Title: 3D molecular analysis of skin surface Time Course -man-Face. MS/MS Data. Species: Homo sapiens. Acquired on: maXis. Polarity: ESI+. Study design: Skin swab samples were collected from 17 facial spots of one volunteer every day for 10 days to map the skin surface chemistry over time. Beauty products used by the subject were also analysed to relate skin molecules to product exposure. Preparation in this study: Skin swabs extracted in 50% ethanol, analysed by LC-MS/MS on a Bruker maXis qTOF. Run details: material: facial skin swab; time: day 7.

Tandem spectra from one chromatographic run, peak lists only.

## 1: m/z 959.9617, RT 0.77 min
m/z:
476.797 502.868 616.781 693.672 721.802 767.682 773.611 809.893 918.787 959.969
rel_int:
0.13 0.15 0.15 0.19 0.15 0.15 0.13 0.13 0.15 1.00

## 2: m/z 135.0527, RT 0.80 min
m/z:
102.953 107.055 114.963 115.111 117.066 120.081 135.051
rel_int:
0.16 0.16 0.20 0.29 0.24 0.08 1.00

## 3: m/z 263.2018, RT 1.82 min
m/z:
120.018 167.084 206.910 223.102 226.923 261.145
rel_int:
0.05 0.31 0.31 0.29 0.33 1.00

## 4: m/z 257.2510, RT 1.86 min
m/z:
111.117 125.092 163.149 167.144 179.968 215.001 219.210 220.219 223.099 237.222
rel_int:
0.43 0.47 0.43 0.41 0.50 0.42 1.00 0.48 0.44 0.90

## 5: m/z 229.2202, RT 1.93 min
m/z:
93.069 103.069 117.090 117.934 118.085 135.115 183.113 188.991 189.032 229.217
rel_int:
0.35 0.44 0.30 0.44 0.16 0.27 0.40 0.45 0.11 1.00

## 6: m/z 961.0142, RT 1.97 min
m/z:
294.977 480.839 607.724 661.649 662.279 699.566 706.056 845.999 939.346 958.505
rel_int:
0.85 0.52 0.57 0.76 0.59 0.65 0.85 0.87 1.00 0.80

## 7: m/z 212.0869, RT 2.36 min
m/z:
95.051 113.019 125.981 133.055 166.092 167.101 183.105 187.042 199.112 212.088
rel_int:
0.29 0.22 0.25 0.24 0.27 0.23 0.22 0.28 0.24 1.00

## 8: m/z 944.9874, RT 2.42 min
m/z:
307.164 329.248 565.149 588.900 683.182 687.042 699.483 742.656 755.692 943.433
rel_int:
0.62 0.65 0.56 0.73 1.00 0.71 0.84 0.64 0.64 0.51

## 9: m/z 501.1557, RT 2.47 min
m/z:
121.082 241.144 354.158 378.434 419.080 486.248 488.740 489.242 499.308 501.156
rel_int:
0.11 0.10 0.11 0.12 0.10 0.12 0.14 0.11 0.11 1.00

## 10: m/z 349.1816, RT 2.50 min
m/z:
185.082 211.068 237.140 239.099 303.099 318.094 327.138 338.667 347.177 349.182
rel_int:
0.17 0.19 0.18 0.19 0.18 0.20 0.16 0.20 0.20 1.00

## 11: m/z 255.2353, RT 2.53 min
m/z:
149.132 163.112 163.148 182.161 194.150 198.913 219.195 223.149 237.212 238.106
rel_int:
0.73 0.73 0.53 0.56 0.82 0.55 1.00 0.60 0.69 0.53

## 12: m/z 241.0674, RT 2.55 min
m/z:
96.115 127.070 159.062 173.045 181.045 182.863 197.125 206.999 239.092 241.070
rel_int:
0.13 0.12 0.17 0.16 0.25 0.16 0.16 0.15 0.14 1.00

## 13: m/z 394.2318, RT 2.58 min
m/z:
157.108 185.122 229.129 265.147 279.128 281.108 307.687 330.168 347.203 351.164
rel_int:
0.77 0.56 0.70 0.78 0.58 0.60 0.73 0.56 1.00 0.58

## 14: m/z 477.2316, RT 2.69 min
m/z:
120.064 257.129 259.166 300.103 323.170 403.392 407.857 445.213 467.082 477.233
rel_int:
0.12 0.13 0.12 0.14 0.13 0.13 0.16 0.14 0.12 1.00

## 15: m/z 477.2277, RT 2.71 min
m/z:
171.085 249.096 265.138 283.181 297.144 334.199 424.381 431.128 443.250 477.232
rel_int:
0.06 0.06 0.06 0.05 0.06 0.06 0.07 0.05 0.06 1.00

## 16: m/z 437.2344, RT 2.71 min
m/z:
158.932 229.121 254.157 266.819 300.814 307.139 315.147 395.033 399.894 437.236
rel_int:
0.15 0.14 0.17 0.17 0.14 0.13 0.15 0.14 0.17 1.00

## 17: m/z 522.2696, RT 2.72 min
m/z:
142.067 231.758 293.093 305.137 307.118 337.138 339.162 475.764 507.418 522.262
rel_int:
0.51 0.47 0.46 0.44 0.41 0.40 0.49 0.47 0.42 1.00

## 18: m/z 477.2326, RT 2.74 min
m/z:
191.054 203.067 211.080 250.811 307.157 386.691 431.231 467.233 474.302 477.232
rel_int:
0.22 0.25 0.22 0.25 0.23 0.28 0.27 0.24 0.39 1.00

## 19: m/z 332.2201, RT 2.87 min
m/z:
132.102 191.109 192.794 201.123 202.125 219.132 220.139 248.070 278.216 311.114
rel_int:
0.32 0.24 0.38 1.00 0.32 0.49 0.30 0.24 0.44 0.29

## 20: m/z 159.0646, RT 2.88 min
m/z:
107.083 112.958 131.973 132.172 140.112 141.953 159.066
rel_int:
0.36 0.27 0.35 0.23 0.31 0.29 1.00

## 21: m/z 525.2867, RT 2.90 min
m/z:
167.034 195.127 220.059 282.133 326.137 465.663 507.291 522.046 522.483 525.286
rel_int:
0.19 0.19 0.15 0.16 0.24 0.23 0.16 0.26 0.17 1.00

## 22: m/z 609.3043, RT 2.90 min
m/z:
165.101 251.116 393.183 409.059 449.114 480.576 551.790 588.792 600.800 609.307
rel_int:
0.12 0.12 0.15 0.12 0.12 0.20 0.14 0.16 0.13 1.00

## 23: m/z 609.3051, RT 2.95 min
m/z:
123.044 310.981 338.195 439.220 512.019 558.737 591.335 600.894 606.317 609.304
rel_int:
0.10 0.11 0.14 0.13 0.12 0.13 0.11 0.12 0.11 1.00

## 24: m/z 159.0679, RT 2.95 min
m/z:
112.956 119.069 139.961 141.963 159.064
rel_int:
0.11 0.08 0.22 0.14 1.00

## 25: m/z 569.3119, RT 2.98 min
m/z:
120.079 129.063 136.075 156.949 279.023 527.153 559.108 561.289 567.309 569.314
rel_int:
0.21 0.28 0.51 0.24 0.25 0.25 0.23 0.33 0.45 1.00

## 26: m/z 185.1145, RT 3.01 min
m/z:
114.103 141.961 142.955 151.095 159.965 161.970 167.114 185.113
rel_int:
0.30 0.25 0.24 0.24 0.26 0.16 0.17 1.00

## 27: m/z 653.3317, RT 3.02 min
m/z:
327.850 351.189 406.270 451.978 515.618 521.560 581.968 587.281 613.088 653.329
rel_int:
0.12 0.12 0.11 0.10 0.16 0.12 0.14 0.15 0.10 1.00

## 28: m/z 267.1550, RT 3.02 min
m/z:
157.088 173.082 205.096 222.110 229.207 249.113 250.125 265.140 265.208 267.156
rel_int:
0.23 0.24 0.27 0.26 0.21 0.27 0.25 0.40 0.20 1.00

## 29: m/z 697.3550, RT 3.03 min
m/z:
205.119 376.999 428.156 511.734 521.573 527.673 694.027 694.342 695.695 697.362
rel_int:
0.21 0.27 0.21 0.24 0.30 0.22 0.27 0.21 0.31 1.00

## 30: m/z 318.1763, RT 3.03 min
m/z:
118.059 132.086 159.067 159.089 171.113 255.096 258.945 280.151 301.075 301.147
rel_int:
0.58 0.65 0.83 0.59 0.88 0.62 0.65 0.62 0.68 1.00

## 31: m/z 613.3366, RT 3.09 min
m/z:
261.862 352.209 570.612 607.200 609.055 609.728 610.310 611.289 611.829 613.342
rel_int:
0.09 0.10 0.10 0.09 0.09 0.09 0.09 0.12 0.09 1.00

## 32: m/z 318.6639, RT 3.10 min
m/z:
100.094 116.020 120.081 207.943 210.089 219.063 251.095 253.149 277.016 318.660
rel_int:
0.55 0.83 0.58 0.68 0.72 0.57 0.68 0.83 0.74 1.00

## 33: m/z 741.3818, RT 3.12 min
m/z:
132.081 166.066 309.169 452.258 520.109 521.156 622.955 675.291 738.825 741.386
rel_int:
0.20 0.21 0.18 0.20 0.17 0.17 0.19 0.26 0.35 1.00

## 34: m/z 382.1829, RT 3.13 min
m/z:
232.125 241.064 250.124 273.700 287.150 336.145 339.925 357.827 379.694 382.187
rel_int:
0.27 0.50 0.19 0.27 0.20 0.22 0.20 0.26 0.21 1.00

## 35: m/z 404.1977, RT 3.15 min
m/z:
159.085 185.114 288.139 291.090 307.691 339.147 360.690 373.183 401.200 404.202
rel_int:
0.09 1.00 0.10 0.12 0.09 0.11 0.12 0.10 0.11 0.44

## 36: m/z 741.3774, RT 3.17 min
m/z:
138.065 273.186 379.279 524.018 596.642 609.187 652.954 705.537 739.041 741.385
rel_int:
0.09 0.10 0.11 0.10 0.11 0.13 0.10 0.15 0.11 1.00

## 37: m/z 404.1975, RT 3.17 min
m/z:
80.949 185.113 261.150 331.164 359.228 363.124 372.123 393.215 395.709 404.201
rel_int:
0.11 0.14 0.12 0.10 0.10 0.13 0.12 0.12 0.10 1.00

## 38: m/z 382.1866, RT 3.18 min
m/z:
112.050 120.850 196.099 278.209 291.116 349.167 367.213 371.198 379.193 382.188
rel_int:
0.04 0.04 0.04 0.05 0.04 0.05 0.05 0.04 0.04 1.00

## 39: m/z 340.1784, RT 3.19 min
m/z:
149.808 181.064 221.111 227.064 243.064 248.945 252.105 333.202 337.679 338.211
rel_int:
0.88 0.91 0.90 0.86 0.80 0.91 0.83 0.81 0.76 1.00

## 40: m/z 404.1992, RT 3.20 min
m/z:
116.071 159.068 185.117 209.049 225.047 262.093 325.182 369.027 371.654 404.202
rel_int:
0.09 0.13 0.18 0.11 0.10 0.09 0.09 0.08 0.09 1.00

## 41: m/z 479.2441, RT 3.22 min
m/z:
263.130 283.198 292.827 364.195 369.077 459.226 459.260 468.258 476.746 479.247
rel_int:
0.18 0.19 0.17 0.21 0.17 0.25 0.21 0.17 0.21 1.00

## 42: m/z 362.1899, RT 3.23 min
m/z:
171.077 189.111 199.177 226.947 240.983 268.120 301.884 345.159 360.176 362.191
rel_int:
0.16 0.21 0.19 0.19 0.19 0.25 0.22 0.18 0.45 1.00

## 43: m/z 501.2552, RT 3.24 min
m/z:
196.102 285.164 319.226 445.821 446.183 468.769 497.255 498.094 498.587 501.252
rel_int:
0.20 0.18 0.21 0.26 0.18 0.21 0.18 0.24 0.18 1.00

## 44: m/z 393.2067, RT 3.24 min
m/z:
195.058 217.110 221.129 230.118 300.178 303.130 355.136 362.184 382.728 387.180
rel_int:
0.61 0.73 0.63 0.79 0.77 1.00 0.64 0.81 0.74 0.76

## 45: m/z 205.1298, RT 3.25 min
m/z:
109.861 132.961 145.989 152.050 161.092 172.052 175.985 178.119 197.134 205.132
rel_int:
0.06 0.07 0.06 0.10 0.07 0.06 0.08 0.32 0.10 1.00

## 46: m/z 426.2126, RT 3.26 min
m/z:
132.079 137.098 185.111 205.133 238.127 241.067 275.190 294.191 423.737 426.209
rel_int:
0.17 0.16 0.15 0.15 0.23 0.27 0.15 0.15 0.22 1.00

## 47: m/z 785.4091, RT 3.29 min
m/z:
219.065 259.080 461.926 551.281 575.505 637.073 651.633 777.746 782.878 785.411
rel_int:
0.32 0.32 0.34 0.33 0.32 0.33 0.36 0.36 0.34 1.00

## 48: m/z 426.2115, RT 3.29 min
m/z:
203.134 218.106 241.070 252.124 289.174 325.193 387.188 415.007 415.226 426.214
rel_int:
0.07 0.09 0.07 0.07 0.07 0.07 0.06 0.07 0.07 1.00

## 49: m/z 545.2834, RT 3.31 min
m/z:
167.143 178.946 327.274 366.919 392.694 466.553 526.988 537.323 543.285 545.283
rel_int:
0.13 0.11 0.13 0.16 0.12 0.12 0.12 0.14 0.12 1.00

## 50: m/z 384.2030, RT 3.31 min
m/z:
205.129 289.157 313.203 331.207 360.694 361.162 365.202 373.225 381.264 384.207
rel_int:
0.14 0.14 0.14 0.13 0.12 0.14 0.13 0.13 0.13 1.00

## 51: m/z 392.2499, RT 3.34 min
m/z:
153.088 185.082 186.093 199.183 227.175 233.165 244.111 261.174 279.167 372.111
rel_int:
0.41 0.37 0.41 0.38 1.00 0.67 0.41 0.47 0.38 0.52

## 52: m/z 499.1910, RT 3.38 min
m/z:
169.042 170.991 209.161 227.055 242.150 330.795 429.885 497.229 497.513 499.193
rel_int:
0.40 0.39 0.53 0.43 0.49 0.37 0.41 0.38 0.61 1.00

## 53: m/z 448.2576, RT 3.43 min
m/z:
151.095 177.109 219.121 226.944 232.119 251.268 318.182 329.193 401.208 440.722
rel_int:
0.75 0.86 0.81 0.69 0.75 0.75 0.78 0.86 1.00 0.69

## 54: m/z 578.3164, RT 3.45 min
m/z:
133.085 282.150 310.065 371.194 437.248 485.594 569.286 569.409 575.261 578.318
rel_int:
0.91 0.69 0.54 0.49 0.58 0.56 0.60 0.73 0.67 1.00

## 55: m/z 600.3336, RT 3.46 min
m/z:
437.236 501.151 525.287 557.795 583.799 589.331 593.214 597.316 598.822 600.331
rel_int:
0.30 0.31 0.33 0.32 0.38 0.58 0.30 0.32 0.33 1.00

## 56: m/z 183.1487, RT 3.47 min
m/z:
97.968 113.992 114.933 114.953 125.984 143.997 156.137 157.140 163.117 183.152
rel_int:
0.10 0.13 0.15 0.14 0.13 0.15 1.00 0.12 0.14 0.52

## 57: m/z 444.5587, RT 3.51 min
m/z:
122.105 265.141 357.864 393.172 397.057 413.196 426.096 432.521 442.768 442.877
rel_int:
0.67 0.57 0.75 0.76 0.67 0.76 0.75 0.81 0.90 1.00

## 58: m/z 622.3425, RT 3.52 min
m/z:
217.096 239.145 261.128 283.178 296.147 332.186 349.185 393.198 415.224 622.346
rel_int:
0.43 0.43 0.61 0.43 0.46 0.43 0.45 0.44 0.84 1.00

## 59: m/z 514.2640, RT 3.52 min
m/z:
138.042 215.104 219.139 245.107 261.150 486.560 489.277 489.757 511.804 514.264
rel_int:
0.44 0.45 0.47 0.43 0.50 0.51 0.45 0.40 0.56 1.00

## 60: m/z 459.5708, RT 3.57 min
m/z:
112.994 134.092 233.078 281.138 283.151 393.247 401.886 428.256 436.712 457.222
rel_int:
0.62 0.71 0.68 0.68 0.67 0.72 0.67 0.78 0.62 1.00
